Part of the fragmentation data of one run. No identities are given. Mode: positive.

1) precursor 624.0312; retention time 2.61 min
# m/z	Intensität
269.932	3
289.943	3
290.923	2
309.950	3
329.958	2
331.949	6
351.960	4
373.962	4
393.967	6
395.964	2
413.977	4
415.972	3
455.985	5
475.996	4
477.992	6
540.005	12
558.014	6
622.028	100

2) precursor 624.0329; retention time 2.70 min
# m/z	Intensität
125.992	2
269.940	5
272.937	2
289.941	3
331.952	8
393.971	5
395.961	2
411.979	2
413.982	3
415.973	3
455.986	6
475.994	5
477.987	10
540.006	12
558.018	8
559.010	3
622.029	100
624.035	4

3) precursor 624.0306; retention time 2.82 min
# m/z	Intensität
267.941	3
289.942	3
331.952	6
351.958	2
393.969	6
413.975	2
416.955	2
455.983	5
457.986	2
475.991	4
477.991	4
540.002	11
558.014	6
622.029	100
624.029	3

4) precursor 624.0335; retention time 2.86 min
# m/z	Intensität
248.919	3
290.926	4
291.939	3
329.955	2
331.953	4
352.941	2
393.971	6
395.968	2
413.977	3
455.987	8
457.980	2
475.992	8
477.991	5
540.007	12
541.013	4
558.020	5
622.029	100
624.028	2

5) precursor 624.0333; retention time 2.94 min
# m/z	Intensität
268.923	2
291.939	3
311.948	3
331.954	2
351.961	3
373.960	2
393.967	5
413.980	5
415.969	2
455.984	3
475.989	4
477.988	4
540.006	12
541.009	3
558.016	2
622.028	100

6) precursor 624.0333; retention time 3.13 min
# m/z	Intensität
246.928	3
248.983	3
269.935	3
289.945	3
290.926	3
311.942	3
351.960	4
393.967	8
413.975	4
415.971	6
455.986	3
475.993	7
477.989	7
540.004	16
541.007	4
558.017	8
622.029	100
624.036	6

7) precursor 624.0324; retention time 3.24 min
# m/z	Intensität
123.996	3
212.917	3
247.936	3
289.945	3
309.947	2
329.955	5
331.952	2
351.960	4
393.969	7
413.977	4
415.977	3
455.984	6
475.996	7
477.990	5
540.008	10
558.012	4
622.029	100
624.032	4

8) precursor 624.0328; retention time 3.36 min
# m/z	Intensität
268.923	3
274.933	3
289.942	4
290.930	4
331.952	7
333.947	3
349.963	4
351.961	5
393.970	8
413.976	4
415.967	4
455.990	4
475.995	7
477.988	4
540.003	14
558.019	9
622.030	100
624.028	4

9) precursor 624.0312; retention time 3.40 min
# m/z	Intensität
125.989	3
285.952	3
289.942	4
290.927	3
291.944	4
329.958	4
331.954	4
333.946	3
393.970	8
413.975	7
455.985	5
475.990	8
476.998	3
477.987	7
540.006	18
558.019	10
622.028	100
624.029	4

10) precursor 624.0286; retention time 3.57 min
# m/z	Intensität
125.992	4
267.945	4
274.933	3
287.944	4
291.940	3
331.952	5
393.969	5
411.986	3
413.973	4
455.985	5
457.983	3
475.992	7
477.989	9
540.006	13
541.001	6
558.019	4
622.029	100
624.032	5

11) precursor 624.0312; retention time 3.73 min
# m/z	Intensität
125.991	4
289.944	5
331.951	7
333.955	3
351.958	3
371.969	4
393.970	5
409.177	3
413.975	4
415.975	6
455.982	8
457.983	3
475.992	7
477.988	12
540.005	14
558.014	6
622.030	100
624.026	3

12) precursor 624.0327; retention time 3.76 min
# m/z	Intensität
247.934	3
287.948	6
289.944	3
311.947	3
329.955	2
331.955	4
391.970	3
393.968	5
411.984	3
413.975	9
415.963	7
455.988	6
457.984	2
475.997	4
477.988	8
540.006	12
558.016	6
622.029	100

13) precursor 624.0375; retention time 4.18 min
# m/z	Intensität
269.933	3
289.943	4
329.958	3
349.962	3
351.960	3
352.950	3
391.972	3
393.968	6
414.978	3
415.972	4
455.987	4
475.992	6
477.987	5
540.006	14
541.010	4
558.021	5
622.028	100
624.031	4

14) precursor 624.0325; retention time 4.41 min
# m/z	Intensität
287.945	3
329.954	3
331.952	4
351.960	5
352.939	3
391.972	3
393.967	8
413.974	3
415.971	5
455.987	5
457.987	4
475.990	6
477.990	7
540.006	14
541.009	3
558.018	6
622.028	100
624.031	3

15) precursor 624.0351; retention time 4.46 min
# m/z	Intensität
168.001	2
204.976	2
269.939	2
311.949	3
331.952	5
351.963	3
371.961	3
373.962	4
393.973	4
411.982	2
413.978	4
415.973	4
457.980	3
475.989	5
477.986	7
540.006	11
622.029	100
624.035	5

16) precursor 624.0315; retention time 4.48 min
# m/z	Intensität
247.934	3
268.927	2
290.928	4
311.946	3
331.958	5
393.974	6
395.966	3
413.974	6
414.976	3
415.973	5
455.988	8
475.991	5
477.989	10
540.005	14
541.009	3
558.021	5
622.029	100
624.040	5

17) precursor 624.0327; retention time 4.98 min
# m/z	Intensität
287.943	4
289.944	3
290.008	3
291.939	3
331.955	3
349.959	3
352.948	4
353.962	3
393.971	7
413.978	4
415.972	3
455.991	5
475.990	5
477.988	6
540.005	15
558.015	6
602.019	3
622.029	100

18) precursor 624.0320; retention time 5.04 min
# m/z	Intensität
125.993	2
186.961	2
247.933	4
269.935	5
287.945	3
289.945	3
290.927	3
291.939	3
351.958	2
393.968	7
413.977	4
415.972	2
455.985	8
475.996	7
477.988	7
540.005	17
558.011	4
622.029	100

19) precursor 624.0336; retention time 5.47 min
# m/z	Intensität
274.927	2
290.007	3
290.922	3
331.955	2
332.012	2
351.968	2
371.965	3
391.983	2
393.972	7
413.975	4
455.990	4
475.991	4
477.989	6
478.989	3
540.005	12
558.013	7
621.951	2
622.030	100

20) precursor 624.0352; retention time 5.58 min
# m/z	Intensität
269.935	4
274.931	3
287.951	3
289.944	4
331.953	4
351.962	5
371.964	3
393.970	5
394.970	3
395.971	4
413.978	6
416.965	3
455.983	5
475.994	6
477.992	5
540.003	14
558.018	7
622.028	100

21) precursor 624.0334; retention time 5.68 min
# m/z	Intensität
289.950	3
290.924	3
309.951	3
311.949	3
331.949	4
371.971	3
373.966	3
391.978	3
393.965	4
413.975	3
415.968	5
455.984	5
475.991	6
477.988	4
540.007	13
558.011	6
622.028	100
624.035	5

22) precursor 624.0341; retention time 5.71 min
# m/z	Intensität
246.922	2
289.950	4
311.943	3
331.954	3
349.964	3
391.967	2
393.971	10
395.962	3
411.982	3
413.974	4
415.981	4
455.981	5
475.994	7
477.988	3
540.005	15
558.008	4
622.030	100
624.031	4

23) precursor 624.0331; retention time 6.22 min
# m/z	Intensität
123.994	2
287.948	3
289.941	2
291.939	3
331.953	3
351.960	3
352.947	3
373.963	2
393.971	5
413.978	4
415.972	3
455.985	4
475.995	6
477.989	7
540.007	16
558.014	5
602.027	2
622.029	100

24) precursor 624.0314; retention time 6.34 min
# m/z	Intensität
274.931	4
288.934	3
291.941	3
329.947	5
330.018	3
331.951	5
333.953	4
351.957	4
353.957	4
393.966	8
413.977	7
415.972	4
475.993	6
477.984	4
540.004	11
540.999	3
558.017	3
622.029	100

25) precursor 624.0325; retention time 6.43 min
# m/z	Intensität
125.992	4
244.924	4
247.934	4
289.943	4
331.953	6
391.975	4
393.971	5
411.978	4
413.974	7
415.973	4
435.983	4
455.985	7
475.994	5
477.988	7
496.003	4
540.008	12
558.016	7
622.029	100

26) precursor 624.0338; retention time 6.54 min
# m/z	Intensität
245.941	3
267.942	3
287.948	6
311.948	3
329.957	3
331.952	6
349.957	5
351.959	6
393.965	5
413.977	5
415.978	4
455.985	3
475.994	3
477.988	7
478.989	3
540.006	19
558.028	4
622.029	100

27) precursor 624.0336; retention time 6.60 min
# m/z	Intensität
99.994	5
186.965	5
267.943	5
287.945	5
289.945	6
353.954	6
393.968	5
413.981	8
455.985	6
457.979	5
475.990	6
477.987	7
493.998	5
540.004	16
541.001	5
558.016	5
622.029	100
624.030	5

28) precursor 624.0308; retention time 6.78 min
# m/z	Intensität
250.977	3
289.943	3
331.956	8
333.945	4
351.954	4
373.965	3
391.980	3
393.969	8
413.974	7
415.972	4
416.955	4
475.994	6
477.988	8
540.003	22
541.006	3
558.015	5
622.029	100
624.031	3

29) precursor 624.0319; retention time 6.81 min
# m/z	Intensität
289.944	2
291.938	4
292.921	4
329.952	4
331.952	5
351.956	2
391.979	3
393.969	7
394.042	3
413.972	5
415.968	3
455.985	5
475.995	4
477.987	8
540.006	15
558.020	3
622.028	100
624.033	4

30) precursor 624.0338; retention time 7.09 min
# m/z	Intensität
269.942	3
289.937	6
290.928	5
329.956	3
351.958	4
352.945	4
353.946	4
371.966	3
393.968	7
413.982	5
455.982	10
475.994	7
477.986	8
540.003	10
541.012	4
558.014	5
559.017	4
622.029	100

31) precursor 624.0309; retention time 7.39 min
# m/z	Intensität
245.939	4
247.932	3
274.928	6
287.953	3
331.952	6
351.960	3
353.959	5
373.962	4
393.966	3
413.973	7
415.974	3
455.985	6
475.993	6
477.989	5
540.009	14
558.016	9
622.029	100
622.121	3

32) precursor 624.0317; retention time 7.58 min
# m/z	Intensität
247.932	5
289.943	4
290.923	4
331.955	4
334.949	3
393.974	6
395.962	4
413.975	6
415.974	5
455.992	5
457.977	3
475.997	6
477.986	10
478.993	5
494.006	4
540.002	14
558.013	6
622.028	100

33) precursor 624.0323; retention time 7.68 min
# m/z	Intensität
125.991	3
227.922	4
274.929	3
285.946	3
289.941	6
291.930	3
333.949	5
393.972	9
413.976	4
415.981	3
455.987	7
475.995	8
477.990	9
496.001	3
540.004	16
541.018	3
558.014	3
622.026	100

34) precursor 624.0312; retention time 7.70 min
# m/z	Intensität
125.989	3
254.928	4
269.933	4
287.948	3
289.939	4
331.957	7
351.956	5
352.954	4
353.955	4
393.969	6
415.970	4
455.984	6
477.990	7
540.006	19
541.016	3
558.015	5
622.029	100
622.104	6

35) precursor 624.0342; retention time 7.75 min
# m/z	Intensität
125.992	6
269.937	3
289.935	4
291.942	5
329.958	5
331.953	4
349.959	3
351.962	7
393.973	5
395.969	5
413.974	7
455.984	8
475.996	8
477.986	4
540.003	13
558.014	4
622.028	100
624.029	4

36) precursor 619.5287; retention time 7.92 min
# m/z	Intensität
246.925	37
269.935	43
289.944	32
309.951	35
331.955	34
333.949	48
341.304	51
351.960	78
373.964	35
393.970	81
413.980	92
415.975	58
455.985	49
457.984	45
475.993	37
477.992	87
540.004	100
558.019	93

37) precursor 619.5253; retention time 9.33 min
# m/z	Intensität
125.993	36
247.931	47
267.945	32
331.960	37
393.975	83
395.961	42
415.981	45
455.990	34
476.001	71
477.993	81
540.005	100
558.005	59

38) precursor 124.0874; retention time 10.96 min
# m/z	Intensität
122.097	9
124.087	100

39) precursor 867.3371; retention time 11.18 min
# m/z	Intensität
159.114	8
175.133	12
204.123	30
207.120	18
215.153	8
459.289	9
491.314	9
533.251	46
549.366	13
592.268	68
593.275	100
594.277	14
607.408	12
608.414	12
621.408	12
679.458	11
825.551	10
865.572	9

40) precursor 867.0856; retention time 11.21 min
# m/z	Intensität
101.079	13
117.089	12
175.131	12
204.123	21
207.124	12
219.161	11
375.238	10
505.332	10
533.254	54
562.867	11
576.398	10
591.895	14
592.266	67
593.277	100
594.276	13
607.401	14
649.436	10
665.438	13

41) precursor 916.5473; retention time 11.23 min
# m/z	Intensität
143.103	4
172.097	23
194.079	6
252.141	5
254.100	100
255.105	9
621.415	5
685.436	23
686.435	22
687.438	7
753.492	4
779.550	5
916.542	16

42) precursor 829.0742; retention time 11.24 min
# m/z	Intensität
124.087	17
148.090	11
164.118	10
165.113	100
166.100	26
167.081	11
168.117	13
175.134	8
219.161	10
307.263	8
331.222	9
395.247	9
540.351	8
607.406	11
621.420	8
685.447	10
723.485	9
738.516	9

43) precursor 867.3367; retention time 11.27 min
# m/z	Intensität
115.076	5
117.089	5
157.124	5
175.134	5
204.128	7
233.176	5
433.279	5
533.253	29
534.257	5
549.350	4
569.875	5
592.266	37
592.348	5
593.275	100
594.280	11
607.404	5
709.465	4
782.532	4

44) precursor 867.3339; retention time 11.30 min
# m/z	Intensität
130.093	5
175.139	6
179.112	6
204.121	7
205.124	5
433.268	4
489.317	5
491.317	5
533.252	52
534.250	6
564.387	4
592.270	48
593.277	100
594.280	21
613.916	5
621.415	5
651.433	6
723.482	6

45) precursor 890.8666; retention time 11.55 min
# m/z	Intensität
157.122	9
301.217	10
389.259	7
475.297	11
491.311	11
515.227	8
526.354	8
539.242	100
540.242	20
549.365	7
592.253	8
609.273	16
610.278	11
709.481	7
736.851	8
781.525	7
883.585	9
887.571	17

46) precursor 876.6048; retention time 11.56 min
# m/z	Intensität
235.155	3
533.248	7
534.257	20
535.262	5
592.264	13
593.276	31
594.278	35
594.385	3
595.282	13
596.288	4
709.458	4
871.575	8
871.675	4
872.577	100
873.579	73
873.794	3
874.581	23
874.732	3

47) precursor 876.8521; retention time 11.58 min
# m/z	Intensität
179.113	4
461.235	5
533.252	9
534.258	22
535.268	11
563.374	5
592.267	11
593.275	39
594.278	39
595.288	9
595.383	6
684.448	4
767.506	5
872.231	5
872.575	100
873.579	93
874.579	23
874.738	6

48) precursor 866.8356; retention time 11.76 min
# m/z	Intensität
136.099	12
179.113	19
231.159	20
447.288	12
491.313	16
505.323	15
518.331	12
533.251	41
540.353	11
547.382	11
592.265	25
593.277	100
594.271	15
598.405	16
665.457	13
723.489	14
781.524	16
782.533	12

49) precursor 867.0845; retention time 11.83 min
# m/z	Intensität
115.076	19
175.133	54
244.163	19
357.226	28
366.225	24
475.299	22
533.255	60
592.266	35
593.276	100
594.274	26
620.401	22
665.443	40
678.953	20
679.461	20
793.566	26

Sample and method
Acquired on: maXis
Sample: run type: blank
Study: Cyanobacteria Plate 32 33 34
Keywords: cyanobacterial extracts
